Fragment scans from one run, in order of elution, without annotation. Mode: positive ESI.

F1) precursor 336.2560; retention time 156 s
334.253 6%
330.654 6%
330.213 5%
321.138 5%
319.293 6%
316.252 6%
298.217 5%
293.147 6%
270.143 6%
267.161 6%
265.254 6%
259.107 5%
257.964 6%
245.069 6%
237.157 8%
221.012 5%
218.144 8%
217.143 100%
216.118 7%
199.132 9%
190.117 6%
175.108 6%
161.136 8%
161.103 6%
158.975 6%
158.059 6%
155.108 4%
118.051 6%
115.059 6%
111.076 6%
110.102 6%
107.047 6%

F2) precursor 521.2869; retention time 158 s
485.262 36%
483.219 31%
480.522 31%
446.176 33%
429.120 30%
422.143 30%
413.960 31%
403.158 30%
365.146 30%
337.100 27%
326.998 34%
326.176 30%
309.132 23%
305.088 31%
285.081 44%
281.135 52%
271.114 41%
251.100 30%
237.160 52%
231.082 31%
229.013 31%
211.095 100%
191.111 31%
185.079 25%
166.087 34%
151.082 48%
147.071 37%
136.088 30%
130.063 31%
120.082 28%

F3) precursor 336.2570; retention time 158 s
318.221 18%
303.167 13%
300.091 14%
299.180 12%
285.145 12%
260.153 15%
256.137 14%
223.092 16%
217.144 100%
207.104 12%
205.098 12%
200.142 14%
199.133 22%
193.084 12%
166.059 13%
155.106 12%
137.071 13%
116.059 13%
114.070 14%

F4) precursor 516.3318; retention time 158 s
501.279 12%
500.282 25%
499.274 100%
482.022 5%
470.154 5%
411.215 4%
393.207 5%
392.271 5%
385.199 5%
357.696 6%
349.260 5%
343.123 5%
305.158 7%
302.195 5%
299.127 6%
298.127 6%
295.145 5%
271.115 20%
268.161 5%
268.111 5%
267.151 4%
261.142 10%
252.011 5%
244.124 5%
239.155 5%
224.052 5%
221.139 6%
199.097 9%
199.055 5%
173.077 6%
159.091 5%
136.106 5%
133.085 11%
131.067 5%
111.041 6%

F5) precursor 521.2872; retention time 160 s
519.249 32%
518.940 30%
518.595 37%
518.324 30%
501.280 61%
499.005 29%
498.485 29%
492.550 27%
468.003 33%
365.134 27%
349.114 34%
339.201 27%
337.105 42%
327.138 25%
319.140 27%
316.096 30%
303.853 25%
296.081 25%
281.104 30%
262.141 33%
257.141 25%
235.021 25%
231.021 29%
219.119 34%
207.064 29%
202.048 25%
201.122 100%
194.033 28%
193.087 47%
193.037 27%
163.078 27%
150.062 32%
141.141 28%
134.084 27%
124.077 29%
99.042 28%

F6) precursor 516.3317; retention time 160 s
513.277 7%
503.286 7%
501.284 12%
500.280 37%
499.274 100%
474.093 7%
468.009 9%
459.212 9%
441.263 11%
349.190 9%
343.095 14%
332.178 11%
321.065 7%
314.660 8%
284.169 7%
283.177 11%
283.077 8%
277.171 7%
270.188 7%
269.114 8%
261.133 9%
229.126 10%
226.125 7%
219.123 11%
215.099 7%
211.141 7%
199.094 11%
195.123 17%
189.134 8%
181.044 7%
155.070 17%
133.080 7%
129.108 8%
125.063 7%
111.046 8%
110.070 7%

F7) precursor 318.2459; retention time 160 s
316.211 7%
301.153 27%
300.184 8%
270.123 7%
266.171 7%
251.185 12%
248.030 15%
232.056 7%
217.139 8%
208.767 7%
205.098 18%
203.089 9%
200.138 22%
199.132 100%
188.066 14%
187.081 9%
181.055 9%
173.132 8%
170.057 9%
169.088 8%
160.134 7%
160.100 8%
158.144 9%
157.131 12%
155.109 9%
151.067 9%
150.062 9%
149.056 8%
144.079 9%
143.075 7%
141.105 9%
132.079 14%
131.080 7%
130.066 25%
117.055 8%
106.033 8%

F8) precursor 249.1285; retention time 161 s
247.224 43%
236.068 53%
235.151 40%
233.110 53%
233.069 47%
227.106 38%
225.059 38%
217.148 79%
216.076 64%
212.098 49%
209.118 42%
207.054 51%
204.073 36%
203.138 42%
183.088 36%
182.047 43%
181.080 36%
173.066 36%
170.072 32%
161.064 38%
160.058 38%
159.081 100%
158.074 43%
145.016 51%
144.059 38%
143.107 32%
141.070 66%
137.059 40%
131.084 47%
129.066 42%
115.051 47%
107.045 36%
102.946 42%
100.993 43%
95.025 53%
91.056 42%

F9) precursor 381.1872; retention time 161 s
379.208 37%
363.155 80%
354.002 43%
349.167 45%
346.138 41%
346.053 49%
337.172 39%
336.172 41%
335.167 43%
334.170 71%
331.106 49%
319.201 57%
319.166 55%
295.152 47%
289.171 43%
281.147 41%
278.079 61%
268.182 53%
255.069 45%
249.185 43%
246.843 49%
235.967 41%
233.105 41%
205.085 39%
194.119 39%
193.084 43%
181.088 39%
166.079 43%
153.068 41%
139.084 45%
139.048 100%
131.065 45%
122.068 45%
122.051 41%
121.041 100%
120.076 43%

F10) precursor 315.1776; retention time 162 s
313.158 6%
298.154 6%
297.146 17%
280.138 24%
279.137 100%
254.126 6%
253.122 7%
241.086 9%
237.089 13%
225.088 15%
223.074 6%
213.082 7%
212.082 11%
211.076 33%
205.096 9%
199.076 6%
189.072 7%
188.072 8%
165.071 6%
162.101 9%
159.077 5%
149.060 28%
145.065 10%
144.057 6%
132.056 8%
131.047 6%
130.063 5%
128.059 7%
120.082 9%
116.064 6%
115.054 7%
107.092 5%
107.049 6%
105.071 6%
105.034 15%
103.053 8%

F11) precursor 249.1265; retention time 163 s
231.100 62%
221.080 29%
219.103 17%
205.082 23%
204.076 37%
199.041 15%
192.096 18%
191.062 15%
190.094 21%
189.090 41%
188.078 17%
187.073 79%
176.082 17%
173.101 25%
171.080 15%
162.096 16%
161.095 33%
161.059 34%
159.079 100%
157.069 23%
145.063 40%
144.060 17%
141.069 40%
139.059 15%
133.064 16%
132.056 28%
129.068 24%
128.062 22%
127.056 21%
125.096 15%
118.040 15%
117.064 17%
116.060 20%
115.054 66%
111.116 17%
104.063 17%

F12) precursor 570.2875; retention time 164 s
568.290 11%
567.285 12%
559.783 9%
539.079 6%
506.163 6%
502.235 7%
424.249 6%
343.100 10%
338.107 6%
326.283 5%
315.108 6%
302.147 6%
302.019 6%
283.087 5%
254.187 7%
239.123 6%
237.112 38%
227.097 10%
220.103 8%
219.101 100%
213.077 7%
210.079 5%
209.112 6%
201.094 8%
190.094 7%
189.091 27%
189.006 6%
186.071 6%
181.049 15%
179.074 6%
174.070 5%
166.051 6%
153.056 8%
151.037 17%
149.065 7%
111.118 7%

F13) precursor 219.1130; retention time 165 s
217.122 12%
217.100 12%
201.091 40%
198.092 20%
195.990 14%
192.109 12%
191.106 14%
190.097 30%
189.089 100%
187.062 14%
175.071 12%
174.070 28%
173.082 16%
173.061 14%
171.082 14%
165.092 13%
162.061 13%
159.078 46%
158.073 22%
157.062 24%
151.044 12%
146.963 12%
145.067 25%
142.045 12%
141.071 28%
140.064 12%
131.048 19%
130.075 20%
129.067 25%
128.061 12%
127.058 13%
117.070 12%
115.055 37%
111.041 14%
109.064 15%
95.084 16%

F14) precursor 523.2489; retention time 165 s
521.334 30%
520.335 80%
511.936 8%
505.314 11%
504.310 44%
503.307 100%
480.757 8%
460.283 13%
435.481 7%
354.226 6%
343.109 10%
323.141 6%
309.187 13%
306.089 7%
301.077 7%
283.172 18%
265.161 15%
247.062 7%
237.112 16%
221.141 10%
220.104 13%
219.101 64%
217.084 6%
201.090 15%
197.013 8%
189.091 18%
181.051 16%
177.112 14%
174.068 19%
166.082 7%
161.083 6%
134.089 7%
133.085 36%
131.070 14%
129.074 6%
117.075 7%

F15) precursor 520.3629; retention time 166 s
504.311 31%
503.306 100%
459.273 7%
415.258 4%
371.228 5%
309.185 9%
283.175 4%
265.165 7%
221.137 13%
219.100 23%
189.094 6%
178.115 4%
177.113 15%
133.086 22%

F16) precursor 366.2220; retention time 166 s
366.217 79%
364.188 83%
364.094 79%
322.070 83%
320.071 100%
282.118 92%
257.061 92%
253.114 83%
243.097 96%
237.077 83%
236.080 96%
216.092 92%
211.129 83%
193.123 88%
186.123 100%
171.059 83%
166.059 96%
144.111 83%
124.120 79%
110.031 92%

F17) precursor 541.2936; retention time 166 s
498.497 31%
484.736 48%
423.234 21%
414.729 28%
365.143 29%
345.148 21%
343.102 38%
331.176 26%
325.198 31%
304.151 20%
287.146 20%
284.159 20%
283.136 29%
283.107 24%
261.132 20%
249.126 29%
246.934 27%
244.124 22%
243.118 24%
237.139 22%
237.112 59%
222.107 22%
219.102 97%
203.104 22%
200.128 25%
190.096 23%
187.087 21%
186.071 31%
182.063 20%
181.049 100%
177.110 20%
174.069 27%
151.076 20%
150.086 21%
120.080 36%
113.065 22%

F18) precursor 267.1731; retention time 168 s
265.140 100%
265.101 80%
249.151 24%
249.112 45%
247.133 25%
239.090 27%
226.999 22%
222.069 30%
213.081 25%
209.114 24%
207.978 24%
205.120 20%
199.111 22%
191.111 45%
191.075 22%
187.111 20%
179.105 24%
177.134 23%
167.109 33%
165.051 22%
161.091 23%
154.078 23%
147.115 21%
145.106 24%
143.823 20%
141.087 21%
140.116 25%
137.136 26%
137.094 21%
123.114 20%
117.075 24%
115.049 23%
111.079 23%
109.101 24%
106.049 21%
95.084 36%

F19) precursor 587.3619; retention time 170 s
569.316 24%
543.298 36%
525.295 21%
507.882 22%
499.267 20%
483.717 19%
481.262 31%
455.248 20%
437.243 23%
421.893 18%
394.223 24%
393.211 22%
380.729 21%
349.187 56%
331.176 28%
308.155 18%
306.163 20%
305.160 53%
283.178 45%
265.164 41%
261.135 38%
252.103 18%
243.121 30%
235.115 18%
199.100 20%
197.083 51%
195.124 54%
181.050 28%
177.111 66%
175.098 26%
155.070 91%
137.057 19%
133.087 100%
129.056 23%
111.042 21%
99.043 43%

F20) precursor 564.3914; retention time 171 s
549.337 7%
548.335 32%
547.333 100%
529.311 4%
503.306 4%
459.284 6%
353.214 8%
337.102 5%
309.192 5%
265.165 11%
177.111 8%
175.096 4%
133.086 18%

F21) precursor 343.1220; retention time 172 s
341.188 5%
326.093 5%
325.091 17%
199.058 14%
182.052 11%
181.049 100%
164.078 8%
163.075 19%
155.071 6%
153.053 5%
140.046 6%
127.038 6%
123.005 5%
105.034 8%

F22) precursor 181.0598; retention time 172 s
171.063 33%
165.089 27%
159.977 25%
159.073 33%
153.056 100%
142.038 27%
138.031 67%
132.080 25%
125.060 38%
110.035 28%
109.024 30%
107.088 25%
97.969 25%
96.087 28%
95.086 30%

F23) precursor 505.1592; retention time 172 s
502.128 29%
499.294 35%
496.694 38%
429.725 30%
428.193 29%
413.867 39%
371.207 29%
365.085 29%
328.204 35%
273.033 35%
263.127 29%
257.118 32%
246.147 32%
239.019 33%
223.110 33%
213.179 36%
209.154 100%
203.067 29%
191.147 32%
184.059 29%
183.056 30%
181.054 30%
178.061 36%
142.980 30%
123.116 33%
121.101 30%
120.080 44%
119.085 26%
115.083 33%

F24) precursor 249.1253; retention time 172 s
247.127 29%
232.076 42%
231.102 100%
221.113 29%
217.090 29%
212.139 31%
203.081 32%
195.095 31%
189.093 35%
188.077 37%
172.082 31%
171.051 37%
170.069 38%
163.098 32%
161.063 37%
159.080 43%
157.064 37%
155.010 31%
146.114 31%
145.065 32%
144.053 25%
141.069 68%
132.956 31%
132.050 37%
131.086 26%
130.074 29%
128.063 82%
118.081 31%
118.040 29%
117.073 32%
116.062 28%
115.054 75%
103.054 22%
97.990 37%
94.082 29%

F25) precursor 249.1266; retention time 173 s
231.094 45%
229.224 43%
229.107 43%
222.078 45%
221.113 39%
209.946 43%
205.080 43%
199.072 61%
191.114 49%
188.081 55%
187.074 100%
186.074 43%
185.059 33%
179.071 43%
165.153 45%
161.058 71%
159.081 37%
158.072 39%
146.069 31%
144.057 80%
141.069 39%
131.052 51%
130.081 39%
129.071 90%
128.060 63%
127.052 41%
118.073 41%
117.068 45%
116.064 67%
115.054 75%
91.052 45%

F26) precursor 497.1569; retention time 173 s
494.238 7%
488.131 6%
483.202 4%
418.470 5%
416.882 4%
358.170 4%
347.145 4%
344.144 4%
344.097 9%
343.105 21%
326.098 10%
325.087 18%
283.081 6%
274.095 5%
261.032 5%
255.123 5%
199.061 26%
184.053 4%
183.055 4%
182.053 12%
181.050 100%
171.066 6%
159.073 5%
155.069 5%
154.057 4%
153.054 12%
141.111 4%
140.047 8%
139.035 4%
138.032 5%
135.041 4%
125.058 4%
119.051 4%
114.055 4%
108.020 4%
99.044 4%

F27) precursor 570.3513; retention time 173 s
558.618 25%
538.170 21%
528.013 20%
378.154 20%
371.146 20%
362.168 32%
361.167 100%
358.162 21%
343.156 23%
343.098 29%
315.178 20%
307.149 21%
287.095 32%
283.092 20%
270.087 20%
268.153 19%
267.129 21%
253.098 24%
251.106 20%
249.107 27%
244.133 21%
239.068 20%
230.107 21%
220.100 30%
219.101 42%
201.089 23%
189.096 20%
181.053 35%
177.097 22%
167.072 39%
163.078 22%
162.084 19%
151.040 28%
117.038 22%
110.071 22%
102.996 23%

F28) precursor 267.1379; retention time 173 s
265.138 20%
265.014 5%
251.160 5%
251.119 4%
250.159 6%
250.117 15%
249.111 100%
231.140 9%
214.089 4%
210.096 4%
207.110 5%
205.026 5%
204.074 8%
199.075 5%
197.127 5%
187.075 7%
185.137 6%
176.069 5%
173.090 4%
167.108 5%
163.042 4%
160.051 5%
157.066 4%
155.061 4%
146.073 6%
145.063 4%
144.059 5%
143.056 4%
142.076 8%
141.067 12%
128.062 8%
117.070 5%
116.056 5%
115.054 8%
109.062 4%
91.050 5%

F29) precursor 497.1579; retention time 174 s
343.101 21%
325.092 10%
199.061 21%
182.052 8%
181.050 100%

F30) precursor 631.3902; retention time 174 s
628.683 31%
623.329 40%
587.330 35%
546.053 42%
543.307 44%
498.512 31%
471.288 32%
455.248 42%
437.248 35%
393.215 39%
389.123 32%
367.200 44%
365.146 31%
352.160 31%
349.188 62%
305.157 100%
289.169 32%
287.153 54%
269.134 43%
263.127 31%
243.123 72%
226.960 31%
221.137 79%
217.109 32%
200.066 35%
199.097 49%
195.122 47%
181.047 47%
177.110 97%
173.082 50%
151.045 32%
133.087 64%
125.062 36%
111.046 31%
102.054 32%
99.042 57%

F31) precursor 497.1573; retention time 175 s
495.184 9%
467.210 4%
436.773 6%
410.343 6%
402.065 5%
354.155 5%
346.660 4%
345.111 5%
344.103 7%
343.104 39%
338.107 11%
337.104 35%
326.096 7%
325.095 18%
313.159 5%
281.157 5%
258.127 5%
248.953 4%
233.105 5%
228.118 4%
225.176 5%
200.059 4%
199.061 14%
183.053 8%
182.053 11%
181.050 100%
169.053 5%
156.073 5%
155.070 7%
153.053 10%
148.021 5%
140.046 7%
138.032 5%
125.063 5%
121.060 5%
97.065 4%

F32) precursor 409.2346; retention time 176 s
407.198 7%
364.208 5%
363.203 12%
354.163 4%
353.856 6%
287.129 5%
265.096 25%
264.758 5%
255.088 6%
248.150 5%
248.116 4%
248.087 12%
247.085 100%
246.072 6%
243.059 5%
239.166 5%
237.103 8%
220.106 4%
219.089 4%
211.086 5%
201.081 7%
193.079 4%
185.116 6%
176.066 4%
175.060 4%
169.067 6%
168.066 4%
167.057 8%
149.046 6%
147.040 4%
132.041 5%
131.088 4%
131.038 10%
120.084 6%
113.027 10%
111.009 5%

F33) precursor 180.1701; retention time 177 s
175.065 5%
164.135 15%
163.133 100%
161.059 5%
160.100 4%
157.052 5%
154.075 23%
145.020 9%
129.025 5%
126.044 7%
119.054 7%
110.037 5%
108.075 9%
107.070 61%
101.096 20%
101.040 4%

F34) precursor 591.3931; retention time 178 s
583.579 7%
547.332 11%
539.624 6%
485.296 11%
456.719 6%
441.264 6%
430.290 7%
430.257 6%
428.099 7%
424.138 8%
415.263 6%
415.190 6%
412.150 7%
397.232 7%
371.230 9%
365.145 7%
362.226 6%
353.222 7%
309.184 13%
283.177 10%
279.094 6%
267.161 8%
265.165 15%
242.096 7%
231.115 7%
221.133 18%
217.084 6%
203.073 6%
177.110 25%
176.101 6%
175.092 10%
157.036 7%
156.041 6%
138.057 6%
134.089 22%
133.085 100%

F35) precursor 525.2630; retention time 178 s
525.271 5%
365.137 14%
363.173 5%
355.143 8%
354.062 5%
346.175 6%
345.170 24%
344.159 7%
343.099 10%
329.164 5%
328.163 29%
327.159 100%
301.108 5%
296.135 13%
295.132 35%
282.105 5%
229.083 7%
221.119 10%
219.100 5%
203.113 12%
191.086 5%
189.094 6%
181.049 25%
175.077 4%
163.075 10%
145.062 7%
139.066 8%
138.062 8%
137.087 5%
137.059 85%
136.051 5%
135.082 7%
135.044 7%
122.038 13%
117.079 5%
103.053 4%

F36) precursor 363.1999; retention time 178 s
327.161 30%
319.194 6%
311.220 6%
295.131 21%
291.094 10%
283.101 10%
282.093 20%
251.109 6%
249.097 6%
245.096 6%
219.090 6%
215.085 6%
210.063 6%
204.114 10%
201.097 10%
195.100 5%
189.094 5%
188.048 7%
185.110 6%
181.047 9%
178.074 5%
175.073 8%
171.082 6%
163.076 36%
161.060 6%
149.060 7%
145.067 19%
138.063 11%
137.060 100%
133.064 19%
122.037 20%
119.084 5%
107.051 5%
103.055 11%
94.039 15%
91.053 9%

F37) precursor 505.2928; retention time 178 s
373.223 14%
212.174 17%
211.170 100%
193.158 17%
175.148 10%
135.117 13%

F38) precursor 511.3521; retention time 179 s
343.107 8%
269.166 6%
268.159 14%
267.156 100%
230.122 4%
219.099 7%
185.110 5%
181.048 25%

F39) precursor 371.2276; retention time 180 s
369.224 11%
349.063 7%
333.099 8%
245.137 8%
242.143 11%
227.120 8%
225.102 8%
211.097 7%
210.156 11%
209.153 100%
207.136 7%
193.163 12%
192.145 18%
191.144 69%
183.109 7%
173.135 7%
173.082 7%
165.148 7%
165.128 7%
151.109 7%
145.048 18%
141.089 7%
138.098 15%
137.096 36%
135.115 8%
134.102 10%
133.102 48%
123.081 8%
122.073 16%
121.100 7%
119.086 10%
115.036 8%
109.100 9%
107.085 7%
95.084 9%
91.055 13%

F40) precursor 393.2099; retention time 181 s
391.215 40%
373.190 50%
372.139 55%
359.153 53%
354.994 60%
295.196 55%
264.138 68%
262.158 100%
232.080 65%
225.077 47%
223.820 63%
208.049 55%
195.131 63%
193.131 47%
177.083 58%
163.027 47%
147.072 50%
146.054 47%
137.066 47%
123.048 50%
110.100 50%

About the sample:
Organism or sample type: Homo sapiens
MS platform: maXis
Preparation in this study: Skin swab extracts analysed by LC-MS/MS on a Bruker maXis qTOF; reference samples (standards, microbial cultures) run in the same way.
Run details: material: skin swab
Project: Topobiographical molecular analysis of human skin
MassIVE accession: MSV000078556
